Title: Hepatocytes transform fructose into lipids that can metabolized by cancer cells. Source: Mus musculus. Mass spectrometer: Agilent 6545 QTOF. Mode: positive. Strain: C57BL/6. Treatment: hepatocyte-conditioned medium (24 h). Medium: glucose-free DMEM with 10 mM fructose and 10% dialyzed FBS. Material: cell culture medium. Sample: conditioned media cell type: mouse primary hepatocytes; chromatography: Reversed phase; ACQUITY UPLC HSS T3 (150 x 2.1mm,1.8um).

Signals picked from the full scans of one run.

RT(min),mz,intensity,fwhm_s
12.90,892.5,3.3e2,12
12.93,616.5,4.0e2,16
12.95,434.8,3.2e2,3
13.01,892.5,3.8e2,6
13.03,716.4,3.2e2,13
13.04,236.9,3.1e2,6
13.05,848.5,3.6e2,18
13.07,214.9,2.9e2,5
13.08,836.8,3.3e2,12
13.08,702.2,3.1e2,4
13.09,456.8,4.1e2,15
13.09,792.8,3.9e2,10
13.13,412.9,3.1e2,6
13.14,434.8,3.3e2,4
13.14,660.5,3.3e2,3
13.16,770.8,3.0e2,4
13.17,892.5,3.0e2,3
13.18,322.3,5.4e2,6
13.18,814.8,3.0e2,3
13.20,240.2,4.3e2,5
13.20,170.2,4.1e2,5
13.20,484.4,3.4e2,18
13.21,268.3,5.0e2,5
13.21,198.2,4.9e2,8
13.21,212.2,4.6e2,5
13.21,254.2,4.4e2,5
13.21,382.4,3.3e2,4
13.22,303.3,5.4e2,5
13.22,156.1,4.3e2,6
13.22,296.3,3.8e2,3
13.23,796.6,3.3e2,12
13.25,752.6,3.8e2,2
13.26,456.8,3.5e2,5
13.28,625.4,5.1e2,5
13.29,224.9,5.1e2,62
13.30,669.4,4.3e2,4
13.31,726.5,5.0e2,5
13.31,716.4,3.1e2,5
13.32,892.5,3.3e2,7
13.32,936.6,2.8e2,4
13.34,442.3,4.2e2,6
13.34,434.8,3.3e2,22
13.36,752.6,4.0e2,10
13.36,836.7,2.8e2,7
13.42,236.9,3.1e2,13
13.43,792.7,2.7e2,3
13.44,442.3,3.6e2,2
13.44,484.4,3.2e2,10
13.45,836.8,3.4e2,8
13.45,704.5,3.2e2,13
13.46,520.4,4.2e2,23
13.46,374.9,3.6e2,16
13.46,892.5,3.2e2,15
13.48,352.9,4.4e2,16
13.50,286.9,5.2e2,55
13.52,456.8,4.1e2,14
13.59,752.6,4.5e2,3
13.60,236.9,3.4e2,10
13.62,572.4,4.8e2,22
13.62,660.5,3.3e2,21
13.63,224.9,4.3e2,15
13.64,456.8,3.8e2,11
13.70,284.3,3.6e2,11
13.71,616.5,3.4e2,31
13.72,163.0,2.8e2,7
13.75,352.9,3.7e2,7
13.76,672.4,2.7e2,5
13.77,616.5,4.5e2,22
13.77,704.5,3.3e2,10
13.78,804.5,4.2e2,57
13.78,848.5,3.6e2,42
13.78,517.4,2.4e2,6
13.79,528.4,4.5e2,46
13.79,708.6,3.8e2,9
13.84,484.4,3.7e2,14
13.88,352.9,2.9e2,5
13.92,163.0,3.6e2,4
13.92,892.5,3.2e2,15
13.98,660.5,4.0e2,15
14.00,660.8,5.4e2,69
14.00,704.5,3.6e2,5
14.02,440.4,3.3e2,3
14.02,352.9,2.7e2,4
14.03,572.4,4.5e2,22
14.04,484.4,3.2e2,11
14.05,484.8,2.8e2,2
14.07,224.9,4.5e2,27
14.07,572.9,3.6e2,7
14.11,892.5,2.9e2,4
14.15,339.3,2.7e2,8
14.16,344.3,5.4e2,5
14.16,304.3,2.9e2,3
14.18,484.8,2.6e2,6
14.19,842.6,3.9e2,4
14.21,704.5,3.3e2,14
14.22,716.4,3.2e2,19
14.25,760.5,4.9e2,22
14.26,572.9,3.0e2,4
14.29,484.4,3.9e2,12
14.31,892.5,2.8e2,5
14.31,864.5,2.5e2,4
14.33,440.4,3.1e2,7
14.38,304.3,2.6e2,4
14.38,704.5,2.4e2,6
14.40,284.3,4.1e2,4
14.40,528.4,3.7e2,22
14.40,660.5,3.6e2,3
14.48,224.9,4.3e2,40
14.50,456.8,3.5e2,14
14.51,286.9,5.1e2,186
14.52,682.8,3.0e2,4
14.54,751.6,3.5e2,3
14.59,848.5,5.4e2,92
14.61,236.9,3.6e2,8
14.62,824.6,3.6e2,12
14.64,227.0,3.0e2,4
14.66,434.9,3.1e2,4
14.69,660.8,4.6e2,25
14.69,660.5,3.6e2,17
14.71,606.5,5.3e2,4
14.72,519.4,5.0e2,4
14.73,541.4,2.8e2,4
14.74,682.8,3.7e2,5
14.74,304.3,2.9e2,3
14.75,284.3,4.2e2,17
14.77,378.3,3.6e2,2
14.78,716.4,3.9e2,26
14.80,621.6,4.9e2,7
14.81,727.7,4.6e2,6
14.81,404.3,4.5e2,4
14.81,704.5,3.5e2,5
14.83,484.4,2.9e2,10
14.87,760.5,4.6e2,88
14.88,332.9,2.8e2,2
14.91,227.0,3.4e2,23
14.93,780.6,4.9e2,17
14.94,484.4,4.3e2,25
14.96,653.4,3.6e2,2
14.96,236.9,3.6e2,10
14.97,697.5,4.7e2,5
14.98,675.4,3.5e2,3
14.98,754.6,5.3e2,3
14.98,711.5,3.4e2,5
15.01,660.5,3.6e2,17
15.02,284.3,3.8e2,16
15.03,704.5,3.4e2,7
15.04,804.5,5.5e2,57
15.05,594.8,2.9e2,11
15.06,616.5,4.0e2,39
15.06,892.5,3.8e2,48
15.07,638.8,2.7e2,5
15.08,449.4,3.9e2,10
15.11,616.8,3.2e2,7
15.12,224.9,4.1e2,7
15.16,660.8,2.9e2,5
15.20,736.6,4.4e2,12
15.20,660.5,3.5e2,5
15.21,528.4,4.2e2,63
15.23,440.4,3.0e2,3
15.23,304.3,2.7e2,3
15.24,716.4,3.8e2,12
15.25,447.3,3.5e2,6
15.30,284.3,3.8e2,13
15.33,638.8,3.2e2,7
15.38,224.9,4.1e2,30
15.42,892.5,2.8e2,4
15.42,422.4,4.0e2,5
15.49,502.4,4.9e2,7
15.51,542.4,3.4e2,3
15.51,288.9,3.0e2,4
15.52,486.4,4.5e2,5
15.52,464.4,3.8e2,5
15.53,227.0,3.7e2,21
15.53,660.5,3.7e2,5
15.54,616.8,2.7e2,5
15.61,284.3,3.2e2,12
15.64,572.4,4.1e2,84
15.64,716.4,3.4e2,10
15.64,484.4,3.3e2,5
15.69,528.4,3.8e2,5
15.76,224.9,2.7e2,3
15.84,484.4,3.8e2,9
15.84,716.4,3.6e2,8
15.84,806.6,2.9e2,3
15.85,660.5,3.0e2,5
15.89,396.9,3.8e2,9
15.90,284.3,4.2e2,4
15.90,748.5,2.8e2,4
15.91,892.5,3.6e2,55
15.92,224.9,4.5e2,8
15.95,227.0,4.5e2,40
15.97,396.9,3.8e2,3
16.02,224.9,3.1e2,5
16.02,284.3,2.7e2,5
16.03,660.5,3.5e2,6
16.06,848.5,4.8e2,54
16.07,440.4,3.0e2,4
16.08,304.3,3.0e2,5
16.16,744.5,2.9e2,4
16.18,284.3,4.1e2,3
